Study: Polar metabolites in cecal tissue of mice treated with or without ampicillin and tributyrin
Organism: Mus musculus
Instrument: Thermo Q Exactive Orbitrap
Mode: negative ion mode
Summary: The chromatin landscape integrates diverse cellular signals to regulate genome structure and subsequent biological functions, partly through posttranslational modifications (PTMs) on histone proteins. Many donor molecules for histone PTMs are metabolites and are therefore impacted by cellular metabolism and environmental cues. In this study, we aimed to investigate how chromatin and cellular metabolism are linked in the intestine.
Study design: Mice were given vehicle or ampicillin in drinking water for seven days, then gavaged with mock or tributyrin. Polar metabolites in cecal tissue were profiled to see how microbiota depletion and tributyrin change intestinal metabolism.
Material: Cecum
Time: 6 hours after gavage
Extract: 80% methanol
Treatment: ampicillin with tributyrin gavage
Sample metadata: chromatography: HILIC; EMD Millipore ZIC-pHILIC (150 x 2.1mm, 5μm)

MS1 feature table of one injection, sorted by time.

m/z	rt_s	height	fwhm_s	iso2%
155.108	164	1.0e5	14	-
144.992	164	9.5e4	9	-
134.895	164	4.5e4	11	-
206.028	164	4.3e4	9	-
100.004	164	4.3e4	34	-
429.301	164	4.2e4	13	-
146.025	164	4.0e4	11	-
775.598	165	3.8e5	16	-
746.556	165	3.0e5	16	-
761.547	165	2.6e5	13	-
773.583	165	2.5e5	16	-
735.530	165	7.6e4	9	-
475.307	165	7.5e4	13	-
650.441	165	7.0e4	7	-
603.354	165	6.9e4	7	-
635.416	165	6.2e4	14	-
187.098	166	2.7e5	9	-
253.108	166	2.4e5	9	-
169.087	166	1.9e5	9	-
144.046	166	1.2e5	9	-
333.008	166	1.2e5	9	-
225.008	166	9.5e4	9	-
200.093	166	8.3e4	11	-
118.030	166	7.0e4	7	-
105.961	166	4.3e4	11	-
719.535	167	2.1e5	13	-
687.544	167	1.7e5	13	-
440.191	167	1.3e5	11	-
640.417	167	1.0e5	13	-
519.144	167	9.8e4	7	-
592.327	167	5.0e4	9	-
92.026	168	3.8e5	18	-
91.030	168	3.4e5	18	-
258.117	168	3.1e5	9	-
82.030	168	3.1e5	18	-
120.057	168	2.6e5	25	-
65.998	168	2.4e5	20	-
134.036	168	2.3e5	27	-
68.014	168	2.2e5	20	-
130.041	168	1.9e5	23	-
133.052	168	1.8e5	22	-
202.091	168	1.7e5	7	-
220.062	168	1.6e5	9	-
380.129	168	1.6e5	9	-
173.118	168	1.5e5	9	-
131.037	168	1.2e5	9	-
96.057	168	1.0e5	23	-
177.092	168	9.5e4	7	-
144.057	168	7.8e4	16	-
93.010	168	7.7e4	9	-
171.114	168	7.6e4	7	-
286.622	168	7.0e4	7	-
107.038	168	6.7e4	16	-
146.072	168	6.5e4	23	-
262.124	168	6.2e4	7	-
172.063	168	6.0e4	13	-
116.026	168	5.8e4	16	-
189.078	168	5.1e4	12	-
123.020	168	5.0e4	7	-
166.062	168	4.9e4	14	-
97.005	168	4.8e4	13	-
135.031	168	4.7e4	18	-
208.073	168	4.2e4	7	-
256.102	168	4.2e4	7	-
191.058	168	4.2e4	23	-
152.047	168	4.0e4	40	-
141.067	168	3.9e4	14	-
510.290	168	3.3e5	7	-
504.274	168	3.3e5	7	-
463.284	168	3.2e5	12	-
164.021	170	3.6e5	7	-
279.614	170	3.1e5	9	-
168.030	170	2.4e5	9	-
351.218	170	2.3e5	9	-
141.092	170	2.3e5	7	-
433.333	170	1.7e5	9	-
302.599	170	1.4e5	5	-
159.067	170	1.4e5	20	-
171.067	170	1.4e5	27	-
383.244	170	1.2e5	9	-
185.118	170	9.8e4	12	-
329.190	170	9.7e4	9	-
211.098	170	5.8e4	9	-
150.002	170	5.4e4	9	-
227.129	170	5.3e4	7	-
103.040	170	4.6e4	34	-
153.092	170	4.1e4	9	-
591.352	170	4.0e5	7	-
609.365	170	3.3e5	14	-
596.392	170	3.2e5	11	-
216.070	172	4.0e5	5	-
202.109	172	3.9e5	7	-
225.017	172	3.7e5	5	-
138.020	172	3.5e5	7	-
297.134	172	3.5e5	7	-
311.223	172	3.4e5	7	-
269.046	172	3.4e5	7	-
343.140	172	3.1e5	7	-
91.022	172	3.0e5	7	-
328.162	172	3.0e5	7	-
172.098	172	2.9e5	9	-
436.284	172	2.9e5	9	-
157.087	172	2.8e5	7	-
118.904	172	2.5e5	7	-
116.907	172	2.4e5	7	-
288.620	172	2.4e5	5	-
228.161	172	2.3e5	7	-
215.093	172	2.2e5	7	-
68.996	172	2.1e5	7	-
304.113	172	2.0e5	5	-
343.213	172	2.0e5	5	-
214.145	172	1.9e5	7	-
234.064	172	1.9e5	7	-
101.061	172	1.9e5	9	-
261.134	172	1.8e5	9	-
287.612	172	1.8e5	5	-
329.234	172	1.7e5	9	-
328.249	172	1.6e5	5	-
185.082	172	1.5e5	7	-
175.098	172	1.5e5	7	-
207.012	172	1.4e5	5	-
247.072	172	1.4e5	7	-
131.071	172	1.4e5	5	-
202.054	172	1.4e5	9	-
360.240	172	1.3e5	7	-
262.096	172	1.3e5	7	-
201.077	172	1.3e5	9	-
173.082	172	1.2e5	9	-
285.207	172	1.2e5	5	-
127.077	172	1.2e5	7	-
217.108	172	1.2e5	7	-
200.129	172	1.2e5	7	-
127.113	172	1.2e5	7	-
143.071	172	1.1e5	16	-
190.054	172	1.1e5	11	-
182.046	172	1.1e5	5	-
409.236	172	1.1e5	11	-
375.185	172	1.1e5	7	-
353.233	172	1.1e5	7	-
199.098	172	1.1e5	7	-
331.249	172	1.0e5	5	-
175.062	172	1.0e5	11	-
236.093	172	1.0e5	7	-
155.071	172	1.0e5	11	-
185.028	172	9.8e4	5	-
110.025	172	9.6e4	11	-
189.113	172	9.3e4	7	-
377.198	172	9.0e4	7	-
149.061	172	8.8e4	5	-
220.077	172	8.6e4	5	-
322.123	172	8.3e4	5	-
315.182	172	7.9e4	7	-
213.077	172	7.9e4	9	-
275.150	172	7.7e4	7	-
229.108	172	7.5e4	9	-
327.218	172	7.4e4	9	-
369.229	172	7.2e4	5	-
201.113	172	7.1e4	18	-
131.036	172	6.5e4	5	-
231.124	172	6.2e4	7	-
120.901	172	6.2e4	9	-
289.130	172	6.2e4	18	-
333.207	172	6.1e4	9	-
233.039	172	6.0e4	7	-
243.124	172	6.0e4	11	-
297.127	172	6.0e4	7	-
227.093	172	5.9e4	7	-
152.072	172	5.8e4	7	-
245.103	172	5.8e4	7	-
199.061	172	5.5e4	11	-
203.129	172	5.1e4	7	-
345.228	172	5.0e4	7	-
127.051	172	4.9e4	67	-
197.082	172	4.8e4	9	-
162.023	172	4.7e4	7	-
229.072	172	4.7e4	5	-
214.109	172	4.6e4	7	-
393.195	172	4.5e4	7	-
419.218	172	4.5e4	7	-
269.104	172	4.5e4	9	-
211.061	172	4.4e4	7	-
140.072	172	4.4e4	7	-
257.140	172	4.1e4	9	-
243.087	172	4.1e4	11	-
257.103	172	4.0e4	11	-
79.957	172	3.9e4	11	-
526.351	172	4.0e5	7	-
526.315	172	3.2e5	7	-
504.310	172	3.0e5	7	-
204.124	173	2.5e5	7	-
253.051	173	1.6e5	9	-
187.061	173	1.3e5	11	-
114.936	173	1.3e5	11	-
186.114	173	1.2e5	102	-
206.082	173	1.0e5	25	-
270.125	173	8.2e4	7	-
127.001	173	7.3e4	5	-
128.072	173	6.6e4	131	-
185.046	173	6.6e4	9	-
241.119	173	6.4e4	7	-
233.103	173	6.1e4	7	-
285.126	173	5.8e4	7	-
184.098	173	5.4e4	9	-
226.109	173	5.3e4	9	-
203.093	173	4.2e4	12	-
125.061	173	3.9e4	7	-
61.008	175	8.8e4	5	-
311.090	175	6.5e4	7	-
119.035	175	4.9e4	25	-
776.548	175	2.3e5	75	-
700.500	175	2.2e5	15	-
697.482	175	2.1e5	73	-
745.558	175	1.9e5	114	-
170.082	177	6.1e4	25	-
850.561	177	1.4e5	112	-
572.340	177	1.3e5	7	-
749.573	177	1.2e5	7	-
536.268	177	1.1e5	5	-
859.534	177	1.1e5	16	-
702.514	177	7.4e4	11	-
138.020	179	7.6e4	15	-
125.024	179	4.0e4	75	-
806.583	179	1.4e5	112	-
695.466	179	1.4e5	92	-
816.577	179	8.9e4	24	-
698.486	179	8.1e4	110	-
776.601	179	3.9e4	9	-
128.035	180	2.6e5	18	-
166.054	180	2.4e5	11	-
134.895	180	1.5e5	37	-
111.009	180	9.0e4	102	-
135.971	180	8.7e4	57	-
156.067	180	6.4e4	22	-
829.580	181	1.9e5	112	-
832.606	181	1.8e5	112	-
116.929	182	2.6e5	24	-
131.036	182	1.1e5	13	-
66.010	182	1.1e5	7	-
116.072	182	9.6e4	67	-
96.970	182	6.5e4	62	-
143.035	182	6.0e4	42	-
99.009	182	5.7e4	7	-
93.010	182	5.3e4	9	-
728.560	183	1.7e5	112	13
780.591	183	4.9e4	90	-
605.407	184	6.7e4	27	9
169.098	186	1.8e5	36	-
61.008	186	1.3e5	11	-
146.046	186	8.3e4	24	-
123.902	186	4.4e4	29	-
170.021	188	1.6e5	44	-
72.992	188	1.6e5	5	-
56.996	188	4.7e4	75	-
183.067	188	4.0e4	44	-
102.056	190	3.6e5	162	-
166.054	190	2.6e5	105	-
84.991	190	7.3e4	42	-
126.031	190	6.4e4	65	-
136.892	190	4.0e4	26	-
778.578	190	1.1e5	112	-
447.135	190	8.7e4	33	-
754.575	190	4.4e4	68	-
72.991	191	1.7e5	15	-
130.087	191	9.9e4	103	-
239.165	191	3.9e4	20	-
773.533	192	8.6e4	84	-
128.035	193	1.9e5	220	-
60.978	193	1.2e5	7	-
103.999	193	4.0e4	66	-
61.008	195	1.3e5	9	-
131.036	195	9.1e4	9	-
134.072	195	7.6e4	13	-
175.063	195	5.6e4	16	-
177.078	195	4.9e4	13	-
146.072	195	4.9e4	15	-
99.009	195	4.7e4	11	-
161.083	195	4.0e4	15	-
97.041	197	1.6e5	29	-
66.010	197	1.5e5	7	-
98.025	197	1.1e5	63	-
67.030	197	5.6e4	9	-
94.005	197	5.6e4	9	-
124.040	197	4.0e4	51	-
751.549	197	2.6e5	114	-
76.012	199	3.5e5	42	-
768.551	199	1.2e5	110	-
60.977	201	1.4e5	24	-
77.013	201	1.4e5	36	-
130.051	201	4.9e4	84	-
137.083	201	4.6e4	44	-
723.519	201	3.1e5	66	-
749.533	201	2.7e5	86	-
738.509	201	2.4e5	77	-
752.559	201	1.5e5	112	-
855.595	201	1.4e5	112	-
852.577	201	1.4e5	110	-
775.548	201	9.6e4	77	-
217.033	202	7.2e4	111	-
60.931	202	4.6e4	37	-
762.509	203	2.1e5	75	-
187.007	204	6.3e4	16	-
698.514	205	1.7e5	73	-
739.512	205	1.1e5	75	-
725.534	205	8.1e4	66	-
61.009	206	1.4e5	7	-
61.997	206	8.5e4	77	-
131.036	206	8.4e4	7	-
153.019	206	7.5e4	16	-
93.010	206	5.2e4	9	-
740.524	206	2.8e5	75	-
764.524	206	2.6e5	79	-
772.529	206	1.5e5	71	-
840.540	206	4.9e4	64	-
99.009	208	5.6e4	24	-
72.993	208	5.5e4	11	-
821.576	208	2.6e5	112	-
724.528	208	2.3e5	82	-
774.545	208	1.9e5	93	-
843.560	208	1.4e5	66	-
672.498	208	4.6e4	66	-
213.150	210	4.2e4	18	-
105.990	210	4.2e4	13	-
767.544	210	2.8e5	112	-
726.545	210	2.6e5	114	-
763.512	210	1.0e5	64	-
816.540	210	7.7e4	79	-
584.327	210	7.6e4	37	-
721.505	210	7.1e4	59	-
479.265	210	5.7e4	28	-
116.929	212	1.9e5	20	-
61.008	212	1.2e5	11	-
211.084	212	5.4e4	57	-
166.082	212	5.0e4	66	-
97.030	212	4.1e4	37	-
842.556	212	2.9e5	114	-
621.401	212	1.7e5	33	-
503.265	212	1.4e5	29	-
792.544	212	1.3e5	108	-
868.572	212	8.2e4	106	-
871.591	212	8.0e4	59	-
769.558	212	4.1e4	75	-
149.001	213	1.6e5	40	-
131.037	213	1.1e5	7	-
122.036	213	1.0e5	13	-
114.936	213	8.3e4	5	-
93.010	213	6.3e4	13	-
236.078	213	4.0e4	15	-
714.509	214	2.0e5	75	-
716.524	214	1.7e5	110	-
701.534	214	1.7e5	82	-
736.491	214	7.7e4	64	-
509.290	214	5.6e4	33	-
213.089	215	4.2e4	7	-
189.078	215	4.2e4	20	-
140.047	215	4.0e4	18	-
819.560	216	3.3e5	112	-
471.333	216	8.9e4	29	-
466.308	216	8.5e4	108	-
61.008	217	1.4e5	15	-
95.986	217	3.9e4	42	-
507.273	217	1.2e5	29	-
622.405	217	7.1e4	35	-
851.564	217	5.3e4	110	-
202.054	219	1.3e5	18	-
131.036	219	6.6e4	7	-
116.035	219	4.8e4	113	-
135.945	221	1.0e5	17	-
870.589	221	1.6e5	110	-
727.552	221	1.0e5	106	-
483.273	221	6.7e4	29	-
495.279	221	5.3e4	26	-
269.045	223	2.6e5	26	-
199.043	223	1.0e5	17	-
114.936	223	9.4e4	9	-
844.572	223	2.3e5	115	-
794.571	223	5.7e4	106	-
737.997	225	4.8e4	44	-
478.264	225	4.1e4	26	-
102.056	226	2.9e5	17	-
270.049	226	3.9e4	24	-
607.386	227	4.4e4	33	-
131.037	228	1.5e5	7	-
61.008	228	1.3e5	9	-
144.992	228	7.2e4	20	-
242.013	228	3.9e4	9	-
723.480	228	1.3e5	28	-
737.495	228	7.8e4	44	-
710.472	228	7.0e4	28	-
866.556	228	6.2e4	77	-
736.989	228	5.2e4	31	-
72.993	230	1.0e5	9	-
114.020	230	9.8e4	57	-
93.010	230	8.8e4	9	-
190.073	230	5.5e4	13	-
80.026	230	4.6e4	18	-
158.047	230	4.5e4	13	-
174.079	230	3.9e4	13	-
711.981	230	5.2e4	39	-
129.092	232	1.1e5	42	-
541.340	232	1.6e5	31	-
